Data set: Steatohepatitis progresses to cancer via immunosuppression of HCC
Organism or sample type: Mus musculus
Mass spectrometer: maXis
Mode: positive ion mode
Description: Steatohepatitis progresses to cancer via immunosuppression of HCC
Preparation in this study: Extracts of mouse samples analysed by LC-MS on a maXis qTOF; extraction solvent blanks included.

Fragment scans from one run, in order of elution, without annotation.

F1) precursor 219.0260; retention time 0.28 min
# mass/charge	Relative
82.9427	0.03
84.0819	0.03
88.9900	0.04
90.9771	0.21
116.9809	0.04
129.0021	0.04
130.9992	0.05
143.0186	0.08
146.0216	0.04
147.0137	0.10
147.1067	0.04
153.8324	0.05
158.9949	0.07
159.0162	0.09
159.0447	0.04
161.0314	0.07
162.0497	0.08
170.0769	0.03
172.0478	0.05
176.9965	0.06
179.0489	0.04
182.9677	0.06
191.0448	0.05
191.9587	0.04
192.9888	0.04
195.0302	0.06
209.0471	0.06
219.0267	1.00

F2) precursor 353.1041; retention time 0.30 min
# mass/charge	Relative
131.0026	0.02
143.0200	0.04
145.0144	0.04
147.1122	0.02
156.0517	0.03
158.9925	0.03
173.0419	0.78
174.0426	0.05
174.0946	0.03
175.1173	0.03
177.0383	0.03
203.0522	1.00
204.0555	0.12
215.0640	0.04
231.0502	0.02
233.0486	0.06
237.0372	0.03
245.0484	0.02
263.0591	0.06
264.0721	0.04
277.9763	0.02
293.0626	0.02
295.0880	0.03
316.1380	0.05
334.1459	0.04
351.0716	0.06
351.1251	0.02
351.1811	0.08

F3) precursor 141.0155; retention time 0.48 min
# mass/charge	Relative
83.0484	0.16
85.0011	0.18
89.9355	0.12
90.9466	0.09
95.9726	0.10
96.0462	0.14
97.9669	0.16
98.9758	0.37
99.0464	0.06
111.0020	0.12
112.0340	0.12
116.9867	0.11
120.0129	0.13
122.0217	0.60
123.0269	0.24
123.0559	0.19
124.0241	0.15
127.9712	0.10
128.9413	0.09
132.9487	0.12
134.9895	0.12
141.0155	1.00

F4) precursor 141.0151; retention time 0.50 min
# mass/charge	Relative
84.0832	0.11
95.0630	0.17
97.9672	0.28
98.9791	0.22
112.0358	0.23
113.9658	0.11
116.9884	0.09
122.0219	0.09
123.0558	0.10
123.0922	0.08
124.0237	0.12
126.0557	0.09
134.9981	0.09
141.0167	1.00

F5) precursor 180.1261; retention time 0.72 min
# mass/charge	Relative
84.0819	0.13
85.0317	0.26
86.0978	1.00
94.0668	0.12
95.9732	0.16
98.9739	0.38
121.0731	0.11
128.0190	0.18
130.0884	0.63
135.0664	0.34
135.0869	0.14
136.0760	0.28
139.9660	0.40
140.0019	0.18
146.0536	0.12
157.9783	0.40
158.0715	0.53
158.1362	0.12
162.9865	0.12
163.0165	0.16
163.0643	0.14
164.0710	0.43
164.1406	0.13
165.0992	0.13
175.0145	0.18
175.1182	0.96
176.1220	0.29
177.0366	0.18

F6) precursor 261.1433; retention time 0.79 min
# mass/charge	Relative
84.0430	0.25
84.0822	0.25
86.0987	1.00
87.1012	0.23
98.9744	0.32
118.9410	0.14
130.0876	0.20
134.0466	0.17
136.0709	0.16
143.1181	0.60
144.1081	0.15
145.0350	0.16
148.0603	0.29
150.0538	0.15
158.9987	0.20
171.1070	0.47
175.0116	0.14
177.0056	0.43
184.0735	0.24
195.0140	0.39
201.0702	0.23
205.1103	0.15
214.0777	0.15
219.0206	0.15
231.7989	0.15
237.0215	0.17
257.0439	0.15
261.1416	0.70

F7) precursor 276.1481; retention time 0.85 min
# mass/charge	Relative
98.9775	0.24
110.0700	0.15
126.0552	0.19
129.1009	0.14
130.0865	0.21
144.0623	0.14
144.9633	0.19
150.0564	0.14
159.0021	0.14
173.1293	0.17
175.1106	0.17
177.0022	0.19
177.1162	0.19
181.0545	0.14
186.9695	0.33
189.0648	0.15
207.0164	0.18
214.1459	0.30
220.0655	0.16
231.1124	0.16
236.0685	0.14
239.0587	0.15
248.0937	0.24
248.1523	0.14
249.0975	0.14
260.0566	0.14
274.1573	0.15
276.1458	1.00

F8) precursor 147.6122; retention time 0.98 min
# mass/charge	Relative
84.0827	0.09
85.0846	0.15
100.0728	0.10
102.9579	0.08
107.0480	0.42
119.0732	0.14
120.0793	0.09
121.0638	0.09
129.0867	0.05
136.9532	0.08
139.0986	1.00

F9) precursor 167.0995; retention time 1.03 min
# mass/charge	Relative
84.9605	1.00
102.9696	0.36
106.0373	0.35
120.0816	0.55
125.9872	0.27
126.0399	0.36
130.0825	0.49
130.9818	0.35
131.0686	0.28
140.0434	0.21
143.9945	0.72
144.0663	0.54
151.0947	0.40
158.8123	0.19
159.0867	0.76
162.0058	0.50
162.0559	0.42

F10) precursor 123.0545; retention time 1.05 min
# mass/charge	Relative
101.9671	0.10
123.0557	1.00

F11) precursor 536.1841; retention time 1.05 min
# mass/charge	Relative
129.0658	0.05
129.1024	0.06
136.0607	0.36
137.0454	1.00
152.0556	0.13
187.1028	0.04
215.0893	0.05
216.0936	0.06
224.0702	0.09
227.1137	0.05
233.0342	0.04
236.9978	0.05
239.0629	0.05
241.9692	0.04
268.1041	0.63
269.0854	0.29
270.0909	0.07
313.0536	0.07
359.0788	0.04
417.9542	0.05
428.1047	0.08
498.1728	0.05
509.0818	0.04
514.2361	0.06
533.2424	0.07
534.1997	0.09
534.2376	0.06
536.1838	0.04

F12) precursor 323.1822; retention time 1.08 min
# mass/charge	Relative
85.0291	0.14
95.0094	0.11
122.1059	0.11
127.0230	0.13
127.0862	1.00
147.1105	0.11
150.0559	0.26
167.1413	0.13
176.0692	0.24
180.0714	0.12
219.0781	0.33
219.9737	0.15
221.1241	0.13
233.0379	0.13
234.1607	0.18
235.9649	0.24
237.9975	0.12
238.1519	0.34
239.0579	0.30
239.1646	0.16
264.1290	0.63
265.1364	0.13
275.1564	0.28
277.9740	0.29
280.0122	0.23
298.0237	0.16
312.6795	0.15
323.1846	0.86

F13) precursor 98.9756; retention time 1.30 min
# mass/charge	Relative
74.9550	0.13
98.9760	1.00

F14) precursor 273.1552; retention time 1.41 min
# mass/charge	Relative
76.0419	0.16
84.0459	0.63
84.0818	0.34
86.0968	0.33
102.0564	0.37
115.0899	0.32
116.0683	0.52
133.0331	0.22
133.0891	0.23
158.0860	0.17
159.0806	0.30
160.1005	0.25
169.0622	0.23
173.0985	0.17
175.1223	0.37
185.0612	0.18
189.1001	0.19
193.0584	0.28
194.7846	0.18
197.1277	0.27
216.0215	0.17
225.1322	0.18
241.1462	0.26
253.0933	0.17
264.1485	1.00
265.1482	0.35
269.1239	0.21
273.1534	0.58

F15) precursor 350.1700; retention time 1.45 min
# mass/charge	Relative
112.0544	0.09
142.0399	0.07
145.0558	0.08
147.0696	0.10
150.0501	0.10
161.0519	0.07
171.1029	0.07
176.0697	0.24
194.1439	0.16
230.1384	0.07
231.0903	0.09
240.1371	0.10
248.0917	0.07
264.1484	0.08
267.1383	0.14
305.1112	0.33
306.1169	0.13
307.1284	0.26
308.1319	0.07
309.2014	0.07
315.1565	0.27
316.1693	0.11
327.1608	0.12
329.2646	0.08
333.1638	0.13
348.1367	0.18
348.1865	0.15
350.1697	1.00

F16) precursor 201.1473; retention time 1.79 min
# mass/charge	Relative
84.0820	0.03
86.0971	1.00
87.0908	0.03
98.9769	0.03
112.0869	0.07
116.0676	0.05
116.9844	0.06
118.0432	0.03
130.0949	0.08
138.0619	0.03
138.0901	0.05
140.0519	0.03
154.0768	0.03
155.0883	0.04
155.1215	0.05
156.1191	0.03
157.1078	0.05
158.0912	0.07
158.9974	0.05
159.0977	0.04
159.9462	0.04
175.1176	0.53
176.1166	0.03
178.1185	0.03
183.1482	0.05
187.9706	0.05
191.1300	0.04
201.1485	0.41

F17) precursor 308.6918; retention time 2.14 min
# mass/charge	Relative
86.0977	1.00
116.0727	0.18
120.0798	0.20
130.0857	0.41
136.0776	0.18
138.0910	0.26
147.1109	0.20
158.0936	0.20
166.0837	0.41
175.1193	1.00
183.1105	0.32
187.1413	0.21
194.1439	0.19
199.1775	0.37
200.1346	0.21
201.1218	0.34
204.1344	0.15
215.1313	0.22
217.1416	0.15
261.1296	0.17
272.1724	0.82
273.1779	0.32
274.1182	0.15
274.1889	0.42
291.1254	0.15
298.6758	0.17
299.6759	0.22
307.1451	0.27

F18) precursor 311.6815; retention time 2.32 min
# mass/charge	Relative
84.0456	0.55
86.0972	0.72
88.0421	0.30
104.0539	0.25
111.1128	0.21
116.0715	0.32
120.0837	1.00
121.0832	0.26
129.1008	0.43
130.0876	0.36
136.0796	0.26
147.1112	0.23
153.1001	0.21
162.0572	0.21
175.1150	0.32
176.1087	0.25
210.1168	0.40
226.1223	0.26
235.1056	0.31
236.0894	0.63
247.2408	0.32
250.1094	0.31
253.1155	0.26
260.1972	0.39
278.1014	0.58
310.1241	0.43
310.1782	0.57
311.6805	0.31

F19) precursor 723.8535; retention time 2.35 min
# mass/charge	Relative
136.0760	0.26
137.0788	0.07
175.1182	0.09
189.0844	0.03
197.0911	0.07
213.0876	0.05
230.0757	0.04
235.1439	0.16
236.1478	0.04
241.0742	0.03
244.0924	0.04
263.1381	0.30
264.1411	0.04
292.0892	0.04
362.2078	0.04
428.2150	0.05
431.2278	0.04
486.2291	0.07
486.7366	0.07
526.2331	0.03
609.2925	0.05
720.2701	0.04
720.3504	0.05
721.2939	0.04
721.3553	0.07
721.3997	0.07
722.2823	0.04
723.8542	1.00

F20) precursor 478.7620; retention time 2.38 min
# mass/charge	Relative
86.0975	0.15
101.0709	0.11
116.0688	0.07
120.0781	0.12
129.1023	0.08
136.0734	0.14
157.1007	0.07
169.0677	0.08
185.0884	0.10
187.1048	0.09
197.1229	0.07
213.0921	0.08
219.1126	0.07
226.0829	0.09
227.0970	0.07
254.0976	0.07
267.1259	0.11
279.1443	0.07
312.1563	0.07
402.2446	0.07
476.1604	0.10
476.2300	0.18
476.6854	0.07
476.7314	0.10
477.1050	0.09
477.1663	0.10
477.2489	0.17
478.7608	1.00

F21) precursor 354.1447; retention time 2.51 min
# mass/charge	Relative
84.0439	0.28
84.0808	0.29
86.0988	0.29
116.0664	0.24
120.0793	0.60
129.0999	0.19
130.0707	0.24
136.0756	0.40
138.0554	0.19
150.0557	0.35
152.0703	0.24
163.0846	0.22
166.0857	0.26
175.0838	0.21
177.1053	0.21
184.0708	0.25
197.1300	0.22
210.1031	0.26
223.0581	0.21
225.0779	0.20
260.2038	0.26
275.1133	0.19
281.1262	0.22
333.1577	0.19
335.1996	0.21
345.1707	0.22
352.1906	0.39
354.1458	1.00

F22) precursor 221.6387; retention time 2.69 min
# mass/charge	Relative
81.9111	0.13
84.0840	0.24
107.0499	1.00
112.0940	0.18
120.0821	0.10
121.0658	0.46
137.0581	0.12
138.0566	0.10
140.9628	0.11
141.9587	0.10
146.0975	0.11
158.1193	0.12
164.0687	0.10
173.0867	0.16
178.1400	0.14
187.1026	0.13
188.1047	0.11
190.9762	0.10
195.0014	0.12
197.0521	0.12
198.1480	0.13
201.0446	0.21
205.0095	0.13
205.0928	0.12
206.1187	0.15
213.0455	0.12
213.9969	0.14
220.0622	0.10

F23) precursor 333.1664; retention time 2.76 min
# mass/charge	Relative
86.0979	0.32
104.0518	0.12
120.0796	0.30
128.0796	0.12
132.1047	0.11
137.0811	0.12
141.0675	0.12
156.0781	0.13
164.0662	0.14
173.1216	0.12
188.0727	0.15
198.0978	0.16
205.0865	0.12
216.0865	0.12
245.0923	0.20
259.1222	0.18
260.1197	0.12
269.0966	0.15
279.1900	0.13
284.1093	0.14
285.0712	0.13
285.1152	0.20
289.1462	0.12
291.1431	0.40
302.1223	0.13
313.1542	0.12
331.1386	0.15
333.1650	1.00

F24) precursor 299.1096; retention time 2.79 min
# mass/charge	Relative
86.0951	0.06
92.0527	0.04
120.0802	0.12
129.0260	0.04
130.0879	0.09
132.0793	0.07
133.0908	0.06
134.0943	0.24
135.0982	0.10
146.0768	0.05
169.0967	0.05
174.1366	0.06
183.1469	0.05
191.0073	0.05
192.0975	0.07
214.1567	0.05
223.1087	0.17
226.1254	0.07
227.0747	0.08
234.1152	0.05
244.1049	0.05
255.1385	0.09
268.7705	0.05
278.1501	0.05
279.1318	0.07
297.0994	0.10
297.1408	0.11
299.1084	1.00

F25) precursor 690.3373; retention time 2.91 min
# mass/charge	Relative
116.0728	0.11
136.0744	0.10
145.0497	0.15
185.0978	0.07
201.1214	0.08
212.0723	0.10
213.1235	1.00
214.1265	0.25
248.0935	0.14
301.1225	0.07
311.1030	0.10
319.1336	0.09
329.1148	0.20
347.1285	0.14
390.2003	0.07
442.2016	0.07
535.2355	0.09
566.6133	0.07
606.2963	0.07
620.6545	0.07
636.3044	0.07
672.3268	0.19
687.3555	0.26
687.7776	0.10
688.3086	0.13
688.3500	0.12
688.4026	0.09
690.3348	0.42

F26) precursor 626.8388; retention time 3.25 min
# mass/charge	Relative
86.0971	0.13
116.0696	0.15
120.0815	0.11
129.1006	0.14
136.0756	0.09
143.1164	0.18
175.1246	0.10
185.1300	0.10
187.1448	0.11
236.1408	0.09
272.1242	0.10
286.1478	0.09
322.1524	0.09
521.2952	0.10
577.2996	0.15
578.3128	0.14
589.2603	0.11
607.2732	0.10
618.3218	0.11
623.2716	0.12
623.3488	0.14
623.7910	0.11
624.3033	0.21
624.3506	0.14
624.6249	0.11
624.8354	0.13
625.3349	0.21
626.8417	1.00

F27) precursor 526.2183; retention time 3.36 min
# mass/charge	Relative
86.0976	0.42
110.0698	0.18
120.0821	0.25
141.1020	0.15
168.0755	0.16
184.0742	0.17
185.1286	0.17
188.0843	0.15
216.0900	0.16
217.1366	0.23
229.1595	0.18
265.0978	0.20
267.1275	0.21
297.1226	0.46
307.1087	0.22
313.1176	0.37
325.1205	0.44
353.1129	1.00
354.1195	0.30
494.1871	0.93
495.1922	0.47
517.2747	0.21
523.2922	0.44
523.9552	0.34
524.1810	0.24
524.2521	0.37
524.2997	0.44
524.6785	0.17

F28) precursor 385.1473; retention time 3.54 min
# mass/charge	Relative
86.0945	0.25
120.0791	0.44
121.0867	0.24
151.0724	0.24
153.0555	0.21
156.0776	0.22
169.0702	0.31
169.1109	0.21
173.0909	0.32
211.1461	0.25
255.0542	0.23
255.1445	0.32
257.1515	0.21
289.6837	0.47
290.6866	0.19
347.2241	0.19
356.1493	0.19
366.2307	0.31
368.1208	0.26
371.9369	0.24
373.1241	0.26
374.0949	0.19
379.8497	0.24
383.1339	0.42
383.1698	0.20
383.2004	0.50
383.2273	0.37
385.1456	1.00

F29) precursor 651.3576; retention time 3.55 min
# mass/charge	Relative
86.0977	0.75
120.0818	0.18
159.0892	0.24
175.1129	0.24
182.0783	0.21
207.0690	0.22
212.1282	0.24
215.1415	0.20
264.1223	0.76
282.1227	0.26
311.1731	0.19
339.1718	0.42
341.1842	0.30
359.1903	0.43
369.1824	0.20
377.2066	0.23
452.2400	0.26
597.3331	0.20
633.3506	0.21
647.2782	0.19
647.3048	0.21
648.2938	0.30
648.3506	0.37
649.2364	0.26
649.3414	0.26
649.3729	0.20
649.6084	0.19
651.3613	1.00

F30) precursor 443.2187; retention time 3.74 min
# mass/charge	Relative
84.0805	0.09
136.0800	0.09
137.0600	0.08
145.0262	0.33
148.1140	0.26
149.0600	0.07
177.0544	1.00
178.0557	0.16
197.1588	0.07
235.1450	0.43
240.1432	0.08
250.1428	0.08
267.1658	0.31
268.1773	0.13
289.1425	0.07
301.1573	0.10
305.1830	0.08
323.1076	0.13
335.0343	0.09
342.1369	0.08
352.1893	0.08
382.1787	0.08
400.0641	0.08
412.0868	0.08
440.7061	0.12
441.1937	0.09
441.2569	0.24
443.2202	0.54

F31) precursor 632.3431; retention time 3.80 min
# mass/charge	Relative
86.0974	0.45
147.1090	0.09
157.1319	0.22
185.1276	0.35
187.1462	0.21
197.1251	0.10
201.1244	0.14
215.1388	0.25
227.1716	0.10
231.1738	0.12
298.2091	0.21
310.2145	0.16
332.2223	0.10
356.2196	0.10
381.2473	0.10
399.2607	0.40
445.2967	0.13
494.3369	0.16
512.3485	0.37
513.3521	0.13
519.7706	0.09
562.2189	0.08
629.4252	1.00
630.2858	0.12
630.3293	0.14
630.3837	0.10
630.4287	0.42
632.3448	0.31

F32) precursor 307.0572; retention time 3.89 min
# mass/charge	Relative
76.0351	0.09
81.0699	0.09
83.0858	0.08
120.0815	0.24
121.0632	0.08
123.0784	0.08
124.0740	0.14
147.1143	0.09
157.1049	0.08
160.1371	0.07
161.0763	0.16
173.1261	0.18
179.0500	0.09
205.1816	0.10
235.1284	0.11
243.2030	0.09
259.0886	0.11
263.2339	0.14
267.0904	0.08
273.1646	0.08
274.0938	0.08
277.0346	0.09
281.1386	0.08
285.1113	0.10
298.1692	0.08
305.0907	0.11
305.2084	0.10
307.0550	1.00

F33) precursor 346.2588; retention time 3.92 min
# mass/charge	Relative
83.0894	0.10
87.0562	0.08
125.0855	0.08
132.0851	0.12
159.0928	0.11
177.0528	0.11
177.0967	0.10
189.1308	0.09
211.1315	0.13
237.1528	0.09
251.1668	0.08
265.1121	0.11
273.1937	0.09
275.1959	0.09
291.1932	0.42
293.2093	0.09
294.1309	0.09
299.1480	0.09
301.1150	0.31
308.0945	0.13
311.2186	0.14
315.6782	0.10
327.2050	0.10
331.2115	0.11
335.7819	0.09
344.1477	0.13
344.2413	0.12
346.2607	1.00

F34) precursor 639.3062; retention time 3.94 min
# mass/charge	Relative
110.0698	0.05
120.0796	0.06
137.0603	0.04
159.0944	0.09
175.1206	0.04
186.0888	0.04
191.0757	0.06
240.0975	0.04
248.0972	0.04
259.1307	0.05
261.1203	0.04
272.1180	0.05
335.1316	0.04
345.1454	1.00
346.1480	0.29
371.1659	0.05
385.1792	0.05
439.2659	0.04
461.2495	0.04
470.2270	0.14
475.2662	0.04
558.2834	0.05
635.9855	0.04
636.2949	0.06
636.3374	0.07
637.2944	0.06
637.3510	0.12
637.6368	0.05

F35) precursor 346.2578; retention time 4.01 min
# mass/charge	Relative
83.0623	0.05
116.0719	0.09
145.0766	0.07
155.1049	0.08
160.1326	0.09
173.1234	0.12
204.1051	0.06
211.0630	0.06
213.0326	0.07
215.0693	0.06
224.0789	0.06
229.1211	0.06
230.1380	0.05
231.1254	0.08
232.1591	0.15
236.7764	0.05
249.0507	0.06
281.1643	0.05
295.1341	0.08
316.1932	0.06
318.1975	0.06
324.0859	0.05
327.1743	0.07
331.1503	0.06
334.7699	0.06
336.6973	0.06
337.1748	0.07
346.2584	1.00

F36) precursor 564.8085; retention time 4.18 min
# mass/charge	Relative
86.0977	0.80
104.0561	0.20
109.1039	0.13
120.0804	0.58
147.1155	0.17
159.0964	0.15
183.1118	0.16
205.0958	0.17
211.1454	0.19
213.1270	0.14
215.1407	0.38
233.1676	0.14
271.1645	0.21
294.1795	0.15
346.1809	0.16
351.1842	0.21
359.1669	0.15
391.1810	0.13
410.1550	0.13
431.1955	0.13
523.1110	0.15
526.2342	0.16
544.2657	0.22
555.7357	0.14
562.0803	0.13
562.2806	0.19
563.3059	0.23
564.8056	1.00

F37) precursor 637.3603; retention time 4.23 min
# mass/charge	Relative
86.0968	0.16
129.1033	0.10
143.1165	0.13
159.0973	0.10
164.0708	0.10
205.0712	0.11
207.1341	0.10
213.1241	0.13
299.1387	0.12
317.1357	0.11
335.2038	0.11
343.1625	0.11
344.1733	0.23
438.2024	0.10
466.2356	1.00
467.2391	0.45
468.2415	0.44
590.2921	0.12
591.3138	0.63
619.7241	0.10
634.2679	0.13
634.3696	0.11
634.8611	0.15
635.2208	0.12
635.2980	0.10
635.5801	0.11
635.8300	0.18
637.3623	0.48

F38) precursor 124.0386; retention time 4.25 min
# mass/charge	Relative
84.9584	0.05
124.0397	1.00

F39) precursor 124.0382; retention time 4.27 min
# mass/charge	Relative
113.9609	0.15
124.0394	1.00

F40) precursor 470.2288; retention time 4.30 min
# mass/charge	Relative
86.0974	0.20
117.0693	0.05
158.1173	0.12
162.0918	0.05
166.0496	0.07
173.1287	0.05
180.0978	0.04
207.1769	0.05
259.2143	0.05
266.1133	0.05
309.1387	0.05
327.1328	0.06
345.0937	0.05
345.1435	1.00
346.1488	0.30
400.6976	0.05
407.3021	0.06
438.1850	0.05
451.2499	0.05
451.2827	0.08
454.2717	0.06
464.7054	0.04
467.2548	0.05
467.3031	0.08
467.7271	0.06
468.2047	0.06
468.2926	0.09
470.2272	0.84

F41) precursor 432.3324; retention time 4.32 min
# mass/charge	Relative
118.0873	1.00
119.0902	0.11
129.1000	0.16
133.0984	0.21
171.1014	0.15
179.1058	0.12
188.1445	0.12
192.0089	0.13
206.0458	0.13
206.0841	0.12
229.1262	0.18
244.0981	0.21
279.2022	0.12
284.6938	0.14
304.1913	0.13
305.6666	0.13
314.1994	0.14
315.2059	0.12
330.1574	0.13
341.1918	0.13
357.2747	0.12
388.2062	0.14
412.1560	0.15
412.2656	0.18
414.1745	0.21
425.1654	0.12
429.7978	0.13
432.3264	0.87

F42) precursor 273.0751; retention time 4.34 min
# mass/charge	Relative
81.0682	0.09
84.0840	0.18
86.0950	0.13
95.0877	0.08
96.9770	0.10
107.0888	0.17
121.0649	0.11
135.1171	0.10
145.0968	0.10
147.0448	0.27
149.0656	0.11
153.0149	0.19
154.0222	0.10
166.0193	0.11
173.0562	0.13
186.1004	0.12
193.1646	0.09
199.1298	0.08
221.1111	0.14
223.0517	0.11
228.0765	0.09
233.0611	0.09
248.1335	0.10
249.0229	0.09
252.1219	0.09
255.1438	0.11
265.1733	0.14
273.0728	1.00

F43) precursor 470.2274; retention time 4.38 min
# mass/charge	Relative
86.0976	0.12
145.0222	0.09
158.0592	0.10
158.1047	0.15
161.1331	0.09
164.9861	0.09
180.1049	0.15
183.1139	0.10
187.1469	0.10
213.1028	0.13
256.1286	0.10
302.1227	0.13
317.1566	0.15
318.1577	0.09
345.1417	1.00
346.1388	0.28
395.2947	0.10
411.1792	0.11
427.1809	0.13
436.2096	0.18
449.2605	0.09
453.2967	0.13
454.3035	0.09
455.3126	0.09
467.2783	0.25
468.3066	0.28
468.3417	0.13
470.2273	0.59

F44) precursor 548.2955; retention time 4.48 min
# mass/charge	Relative
84.0827	0.19
104.0558	0.14
120.0803	0.17
133.0981	0.17
136.0750	0.15
159.0923	0.29
175.1171	0.16
180.1045	0.13
251.1198	0.14
272.1660	0.16
279.1147	0.39
295.2295	0.13
302.1626	0.13
337.2493	0.18
393.1945	0.13
401.1670	0.13
409.2507	0.16
412.2839	0.40
430.3010	0.24
476.9533	0.15
497.2303	0.13
526.5103	0.13
526.9983	0.40
545.2290	0.19
545.2808	0.17
545.3365	0.19
546.3262	0.25
548.2958	1.00

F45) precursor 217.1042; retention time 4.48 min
# mass/charge	Relative
98.1092	0.09
108.9065	0.10
113.0209	0.08
114.1375	0.13
128.9864	0.07
131.0386	0.09
132.0545	0.08
173.0830	0.07
173.9810	0.08
176.1042	0.06
182.0201	0.15
191.9930	0.07
192.9841	0.12
195.9645	0.06
197.0889	0.11
199.0295	0.06
203.0395	0.13
205.0952	0.11
215.1316	0.06
217.1040	1.00

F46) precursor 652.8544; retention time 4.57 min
# mass/charge	Relative
86.0979	0.26
120.0816	0.42
129.1022	0.11
159.0918	0.19
173.1280	0.31
175.1203	0.18
185.1766	0.11
187.0646	0.13
201.1216	0.27
225.1351	0.10
242.1573	0.10
247.0765	0.18
257.2225	0.12
312.1287	0.11
316.1529	0.24
319.1660	0.11
345.1496	0.15
349.6859	0.12
439.3582	0.13
463.2263	0.11
491.2165	0.12
512.2084	0.11
542.2736	0.11
557.9027	0.12
617.3043	0.11
649.3563	0.18
650.4114	0.10
652.8583	1.00

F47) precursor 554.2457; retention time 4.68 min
# mass/charge	Relative
87.0457	0.15
89.0752	0.07
120.0818	0.14
133.1028	0.07
173.0763	0.11
194.9345	0.08
211.1406	0.08
224.0564	0.08
261.0925	0.08
301.1054	0.07
409.1896	0.07
410.1743	0.07
423.1827	0.09
431.1544	0.08
456.1835	0.07
501.2124	0.07
518.2209	0.16
531.3186	0.08
536.2319	0.23
537.2467	0.07
548.5795	0.07
551.2391	0.10
551.3516	0.16
551.3948	0.11
551.8262	0.07
552.2240	0.07
552.3235	0.09
554.2462	1.00

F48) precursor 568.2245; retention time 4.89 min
# mass/charge	Relative
120.0875	0.02
213.1704	0.02
265.0679	0.02
355.2667	0.02
356.2632	0.02
373.2731	0.04
393.2088	0.22
394.2120	0.06
409.2071	0.02
411.2196	0.40
412.2238	0.14
413.2697	0.05
427.2225	0.02
429.2301	0.31
430.2349	0.09
447.2418	0.22
448.2487	0.04
465.2425	0.03
491.1858	0.05
492.1759	0.02
509.1860	0.12
527.1988	0.70
528.2003	0.15
529.2124	0.05
545.2083	1.00
546.2119	0.15
547.2161	0.09
549.1978	0.02

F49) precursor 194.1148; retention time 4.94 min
# mass/charge	Relative
102.0519	0.15
102.9641	0.15
119.0614	0.08
133.0872	0.10
135.0396	0.33
153.0961	0.16
154.0152	0.19
179.9233	0.06
181.0300	0.35
182.1089	0.18
185.0997	0.20
186.1070	0.12
194.1152	1.00

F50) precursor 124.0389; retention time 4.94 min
# mass/charge	Relative
96.0474	0.07
124.0406	1.00

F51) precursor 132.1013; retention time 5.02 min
# mass/charge	Relative
86.0970	0.88
108.9893	0.07
113.9624	0.11
120.0271	0.10
132.0986	1.00
